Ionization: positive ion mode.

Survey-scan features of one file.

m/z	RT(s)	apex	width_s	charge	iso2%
440.359	721	3.6e1	4	-	-
241.879	721	1.9e1	2	-	-
144.989	721	9.6e0	6	-	-
379.308	722	3.5e1	3	-	-
410.347	722	3.5e1	5	-	-
434.220	722	5.2e0	4	-	-
112.059	722	2.0e0	5	-	-
577.405	722	4.1e0	4	-	-
149.987	722	4.1e0	4	-	-
423.330	723	1.3e1	4	-	-
178.993	723	8.1e0	4	-	-
101.075	723	7.1e0	5	-	-
616.447	723	4.1e0	6	-	-
112.628	723	2.0e0	4	-	-
484.381	724	2.2e1	4	-	-
116.976	724	3.0e0	4	-	-
145.955	725	1.4e1	3	-	-
142.995	725	9.1e0	5	-	-
102.083	725	2.0e0	5	-	-
367.317	725	1.1e1	4	-	-
128.958	726	2.0e1	4	-	-
100.013	726	1.3e1	5	-	-
111.980	726	1.3e1	4	-	-
110.522	726	6.1e0	8	-	-
195.125	726	3.0e0	5	-	-
115.966	726	2.4e1	6	-	-
313.899	727	5.1e0	5	-	-
158.003	727	1.4e1	3	-	-
145.950	727	1.1e1	6	-	-
153.009	727	2.0e0	5	-	-
357.264	728	3.6e1	5	-	-
223.989	728	1.0e1	5	-	-
445.323	728	2.1e1	3	-	-
470.353	728	3.0e0	4	-	-
486.121	728	2.0e0	3	-	-
454.371	729	2.2e1	6	-	-
489.340	729	1.6e1	11	-	-
137.961	729	1.2e1	4	-	-
242.892	729	5.1e0	6	-	-
202.995	729	4.1e0	4	-	-
224.991	729	3.0e0	4	-	-
402.298	729	1.2e1	4	-	-
356.846	729	3.0e0	3	-	-
111.913	729	3.0e0	5	-	-
371.274	730	2.2e1	3	-	-
112.518	730	1.8e1	21	-	-
533.368	730	7.1e0	6	-	-
146.982	730	4.1e0	4	-	-
254.880	730	3.0e0	4	-	-
145.954	730	1.3e1	5	-	-
126.974	730	7.1e0	7	-	-
109.975	730	4.1e0	3	-	-
129.951	730	2.0e0	4	-	-
313.236	731	1.4e1	3	-	-
485.380	731	7.1e0	3	-	-
182.967	731	2.8e1	6	-	-
440.365	731	2.3e1	3	-	-
130.968	732	2.0e1	3	-	-
113.017	732	1.9e1	10	-	-
523.363	732	1.4e1	3	-	-
381.365	732	4.1e0	4	-	-
102.955	732	3.0e0	3	-	-
357.270	732	2.9e1	4	-	-
431.210	732	2.0e0	4	-	-
380.336	733	3.1e1	5	-	-
128.953	733	1.8e1	8	-	-
154.981	733	1.6e1	3	-	-
139.027	733	3.0e0	5	-	-
258.892	733	8.7e0	4	-	-
410.356	734	2.2e1	3	-	-
140.996	734	2.1e1	17	-	-
144.983	734	9.1e0	5	-	-
108.963	734	4.1e0	5	-	-
111.981	734	1.1e1	4	-	-
101.505	735	8.5e0	6	-	-
334.880	735	2.0e0	4	-	-
113.013	735	2.0e1	3	-	-
100.010	735	1.4e1	3	-	-
137.969	735	1.3e1	4	-	-
100.958	735	5.1e0	3	-	-
130.961	736	1.7e1	3	-	-
165.988	736	1.2e1	4	-	-
110.518	736	6.1e0	7	-	-
381.350	736	5.1e0	4	-	-
576.408	736	3.0e0	4	-	-
154.964	736	1.1e1	4	-	-
412.827	736	2.0e0	4	-	-
102.507	737	6.1e0	6	-	-
139.022	737	6.1e0	3	-	-
109.963	737	3.0e0	5	-	-
142.993	737	7.1e0	2	-	-
450.308	737	2.0e0	4	-	-
156.988	738	8.9e0	4	-	-
114.972	739	5.4e0	3	-	-
100.955	739	4.1e0	3	-	-
303.877	739	2.0e0	3	-	-
598.299	739	4.1e0	4	-	-
146.979	739	3.0e0	4	-	-
223.989	740	1.4e1	5	-	-
110.958	740	8.1e0	6	-	-
284.924	741	9.1e0	5	-	-
415.317	741	6.1e0	4	-	-
130.966	741	1.6e1	4	-	-
100.011	741	1.6e1	14	-	-
182.958	742	1.6e1	5	-	-
140.957	743	1.0e1	5	-	-
113.018	744	1.9e1	3	-	-
130.968	744	1.4e1	5	-	-
223.992	744	1.0e1	6	-	-
130.006	744	5.1e0	3	-	-
169.983	744	4.1e0	4	-	-
111.977	744	9.1e0	6	-	-
101.011	744	9.0e0	4	-	-
155.963	744	5.1e0	5	-	-
142.990	745	1.6e1	4	-	-
126.978	745	3.0e0	5	-	-
480.310	745	6.1e0	5	-	-
207.023	745	6.1e0	4	-	-
327.243	745	5.1e0	3	-	-
178.993	746	9.1e0	4	-	-
158.002	746	9.1e0	7	-	-
112.515	746	2.4e1	4	-	-
145.956	746	1.6e1	7	-	-
276.046	746	4.1e0	3	-	-
100.963	747	6.1e0	7	-	-
149.024	747	1.7e1	5	-	-
101.508	747	1.0e1	5	-	-
101.007	748	9.0e0	5	-	-
102.012	749	5.1e0	6	-	-
303.888	749	4.1e0	4	-	-
141.959	749	3.0e1	5	-	-
112.906	749	2.0e0	3	-	-
140.997	750	3.1e1	2	-	-
157.998	750	9.5e0	4	-	-
163.988	750	5.1e0	6	-	-
112.518	750	2.4e1	29	-	-
149.954	750	5.1e0	6	-	-
147.928	750	3.0e0	4	-	-
241.885	751	2.3e1	6	-	-
117.962	751	1.4e1	4	-	-
517.366	751	8.5e0	4	-	-
174.957	751	3.0e0	5	-	-
144.987	751	8.1e0	5	-	-
109.029	751	3.0e0	3	-	-
557.424	752	5.1e0	3	-	-
108.023	752	4.1e0	4	-	-
178.998	753	8.1e0	3	-	-
165.986	753	1.6e1	7	-	-
102.032	753	4.1e0	11	-	-
279.158	754	7.7e0	5	-	-
100.958	754	5.1e0	4	-	-
108.519	754	3.0e0	4	-	-
115.968	754	2.3e1	3	-	-
142.997	754	1.4e1	5	-	-
115.964	755	2.0e1	7	-	-
141.988	755	1.8e1	4	-	-
128.954	755	1.5e1	8	-	-
102.092	755	6.1e0	5	-	-
161.975	755	3.0e0	3	-	-
111.795	755	2.0e0	3	-	-
512.407	755	1.9e1	6	-	-
140.956	755	1.2e1	7	-	-
100.012	755	1.1e1	5	-	-
539.412	755	3.0e0	2	-	-
124.968	756	3.0e0	5	-	-
473.344	757	2.3e1	6	-	-
301.143	757	1.4e1	3	-	-
182.968	757	3.7e1	5	-	-
101.507	757	6.1e0	7	-	-
495.390	757	5.1e0	4	-	-
182.974	758	2.6e1	5	-	-
468.396	758	1.4e1	10	-	-
522.349	758	3.4e1	3	-	-
114.018	758	8.1e0	11	-	-
183.957	758	4.1e0	3	-	-
112.084	759	4.1e0	3	-	-
471.249	759	3.0e0	5	-	-
138.975	759	5.6e0	6	-	-
128.951	760	1.9e1	5	-	-
117.960	760	9.1e0	9	-	-
114.968	760	7.1e0	3	-	-
108.519	760	3.0e0	5	-	-
199.188	760	2.0e0	4	-	-
522.358	761	2.4e1	4	-	-
100.961	761	5.1e0	4	-	-
143.959	761	3.7e1	21	-	-
125.964	761	1.0e1	8	-	-
100.957	761	9.1e0	4	-	-
126.977	761	5.1e0	3	-	-
236.177	761	2.0e0	4	-	-
101.009	762	9.0e0	5	-	-
149.022	762	2.2e1	12	-	-
113.964	763	3.6e1	8	-	-
438.388	763	8.1e0	2	-	-
272.886	763	4.1e0	5	-	-
430.326	763	4.1e0	5	-	-
566.333	763	3.0e0	4	-	-
112.771	763	2.0e0	4	-	-
512.414	763	2.0e1	8	-	-
145.956	763	1.5e1	2	-	-
340.360	763	1.0e1	4	-	-
482.383	763	4.1e0	5	-	-
101.509	764	9.1e0	6	-	-
262.910	764	3.0e0	7	-	-
169.975	764	3.0e0	3	-	-
223.986	765	2.1e1	12	-	-
128.958	765	1.5e1	4	-	-
389.831	765	3.0e0	2	-	-
113.016	765	2.5e1	6	-	-
112.122	765	3.0e0	4	-	-
100.009	766	1.5e1	4	-	-
245.883	766	1.1e1	4	-	-
313.910	766	8.1e0	6	-	-
531.302	766	5.1e0	4	-	-
140.995	766	2.3e1	4	-	-
138.971	766	7.5e0	3	-	-
361.811	766	2.0e0	4	-	-
394.347	767	8.1e0	2	-	-
141.959	767	3.6e1	12	-	-
186.971	767	3.0e1	4	-	-
101.069	768	1.0e1	4	-	-
386.309	768	6.1e0	4	-	-
112.521	769	1.9e1	3	-	-
101.511	769	9.1e0	11	-	-
130.009	769	6.1e0	4	-	-
243.884	770	1.8e1	6	-	-
130.967	770	1.5e1	5	-	-
110.522	770	1.0e1	6	-	-
420.806	770	3.0e0	4	-	-
224.985	770	6.3e0	3	-	-
157.088	770	2.0e0	8	-	-
137.967	771	9.9e0	5	-	-
125.969	771	9.1e0	5	-	-
114.020	771	8.1e0	5	-	-
153.948	771	5.1e0	4	-	-
385.301	771	1.8e1	8	-	-
127.973	771	3.0e0	7	-	-
111.814	771	2.0e0	4	-	-
153.133	772	4.1e0	5	-	-
117.959	772	1.2e1	3	-	-
112.072	774	4.1e0	4	-	-
124.963	774	3.4e0	4	-	-
109.965	774	3.0e0	4	-	-
157.088	774	2.0e0	8	-	-
100.008	774	9.1e0	5	-	-
146.981	774	6.1e0	4	-	-
102.032	774	4.1e0	4	-	-
417.253	775	4.1e0	4	-	-
563.197	775	2.0e0	3	-	-
185.985	775	6.4e0	3	-	-
183.956	776	5.1e0	4	-	-
138.978	776	1.0e1	7	-	-
243.886	777	2.2e1	5	-	-
160.981	777	4.3e0	6	-	-
140.957	777	1.6e1	4	-	-
101.066	777	1.1e1	4	-	-
187.984	777	7.5e0	2	-	-
254.907	779	3.0e0	3	-	-
661.695	779	3.0e0	4	-	-
100.012	779	2.3e1	5	-	-
137.966	779	1.5e1	6	-	-
138.973	779	9.1e0	4	-	-
130.009	779	3.0e0	4	-	-
113.014	780	2.9e1	10	-	-
109.523	780	4.1e0	3	-	-
137.961	781	1.4e1	6	-	-
386.296	781	6.1e0	4	-	-
394.359	781	8.1e0	3	-	-
112.091	781	4.1e0	5	-	-
270.879	781	3.0e0	3	-	-
101.075	782	1.1e1	7	-	-
186.975	782	2.7e1	6	-	-
110.517	782	5.1e0	7	-	-
183.964	782	5.1e0	4	-	-
142.989	783	1.4e1	13	-	-
113.963	783	2.9e1	9	-	-
114.016	783	1.0e1	2	-	-
385.820	783	3.0e0	4	-	-
337.277	784	2.4e1	3	-	-
165.992	784	1.9e1	5	-	-
140.473	785	3.0e0	5	-	-
243.891	786	3.2e1	4	-	-
101.506	786	8.1e0	6	-	-
167.992	786	5.1e0	5	-	-
101.070	787	1.4e1	6	-	-
137.965	787	9.1e0	3	-	-
178.994	787	5.7e0	7	-	-
258.877	787	5.1e0	4	-	-
261.883	787	2.0e0	4	-	-
166.987	788	6.1e0	4	-	-
109.519	788	5.1e0	5	-	-
491.184	788	3.0e0	5	-	-
111.914	788	3.0e0	4	-	-
140.994	788	3.1e1	6	-	-
112.518	788	2.8e1	21	-	-
149.023	788	6.1e0	5	-	-
634.622	788	3.0e0	5	-	-
111.812	789	5.1e0	4	-	-
153.954	789	5.1e0	4	-	-
141.957	789	2.7e1	5	-	-
215.125	789	3.0e0	4	-	-
113.015	790	2.8e1	7	-	-
128.954	790	1.5e1	12	1	-
114.016	790	7.1e0	7	-	-
215.896	790	7.1e0	3	-	-
385.302	790	6.1e0	4	-	-
337.273	791	2.5e1	10	-	-
110.520	791	7.7e0	3	-	-
242.909	791	4.1e0	4	-	-
114.964	792	2.0e0	5	-	-
115.968	792	2.9e1	17	-	-
142.993	792	1.7e1	4	-	-
102.129	792	8.1e0	3	-	-
153.989	792	6.5e0	2	-	-
126.958	792	6.1e0	5	-	-
195.993	792	4.1e0	6	-	-
240.888	792	4.1e0	4	-	-
346.818	792	3.0e0	5	-	-
182.970	793	3.6e1	5	1	-
487.299	793	4.1e0	5	-	-
114.945	793	2.0e0	6	-	-
526.422	794	1.2e1	7	-	-
112.966	794	8.1e0	2	-	-
102.094	794	5.1e0	2	-	-
140.469	794	5.1e0	5	-	-
291.895	794	5.1e0	4	-	-
113.966	794	2.4e1	12	-	-
160.976	794	6.1e0	9	-	-
101.512	795	1.2e1	9	-	-
158.965	796	3.4e1	10	-	-
186.974	796	3.5e1	7	-	-
492.280	796	4.1e0	6	-	-
101.965	797	5.1e0	7	-	-
131.539	797	4.1e0	5	-	-
117.961	797	1.1e1	5	-	-
101.011	797	1.0e1	8	-	-
639.142	797	5.1e0	4	-	-
356.820	797	2.0e0	4	-	-
145.950	798	1.8e1	4	-	-
112.961	798	4.1e0	3	-	-
482.408	798	8.5e0	4	-	-
243.885	799	2.7e1	15	-	-
447.243	799	2.3e1	4	-	-
101.071	799	1.6e1	10	-	-
137.965	799	9.1e0	5	-	-
130.973	799	6.1e0	6	-	-
417.250	800	7.1e0	5	-	-
102.125	800	4.2e0	3	-	-
148.973	800	2.0e0	3	-	-
245.884	800	1.6e1	6	-	-
182.968	801	2.7e1	9	-	-
117.964	801	1.2e1	5	-	-
149.989	801	6.1e0	4	-	-
112.768	801	2.0e0	5	-	-
505.243	801	1.8e1	4	-	-
302.973	801	1.5e1	4	-	-
113.015	802	2.9e1	8	-	-
183.956	802	5.2e0	4	-	-
472.412	802	2.0e0	4	-	-
270.100	802	1.5e1	7	-	-
100.014	802	1.1e1	4	-	-
282.916	802	7.0e0	6	-	-
140.466	802	4.1e0	5	-	-
927.270	802	2.0e0	5	-	-
241.889	803	2.2e1	4	-	-
313.909	803	9.9e0	5	-	-
312.265	804	2.8e1	8	-	-
130.967	804	7.4e0	6	-	-
304.976	804	5.1e0	4	-	-
111.635	804	3.4e0	3	-	-
448.272	805	1.0e1	5	-	-
667.197	805	3.0e0	4	-	-
245.881	805	1.8e1	6	-	-
119.963	805	4.1e0	5	-	-
102.010	805	4.1e0	3	-	-
482.413	806	9.1e0	5	-	-
109.517	806	5.1e0	7	-	-
100.014	806	1.3e1	8	-	-
408.392	806	2.0e0	3	-	-
108.955	807	2.0e0	5	-	-
505.263	807	1.6e1	4	-	-
313.262	807	7.1e0	4	-	-
163.991	807	7.1e0	3	-	-
113.135	807	2.0e0	3	-	-
115.965	808	3.1e1	21	-	-
241.885	808	2.3e1	6	-	-
314.909	808	3.0e0	3	-	-
243.889	808	3.5e1	7	-	-
101.009	808	8.1e0	8	-	-
165.987	809	1.5e1	7	-	-
171.155	809	4.1e0	4	-	-
100.096	809	2.0e0	3	-	-
312.271	809	1.9e1	6	-	-
271.100	809	5.1e0	4	-	-
142.989	810	1.6e1	7	-	-
639.115	810	7.1e0	6	-	-
130.974	810	4.3e0	4	-	-
391.297	810	4.1e0	4	-	-
927.222	810	3.0e0	5	-	-
112.219	810	3.0e0	5	-	-
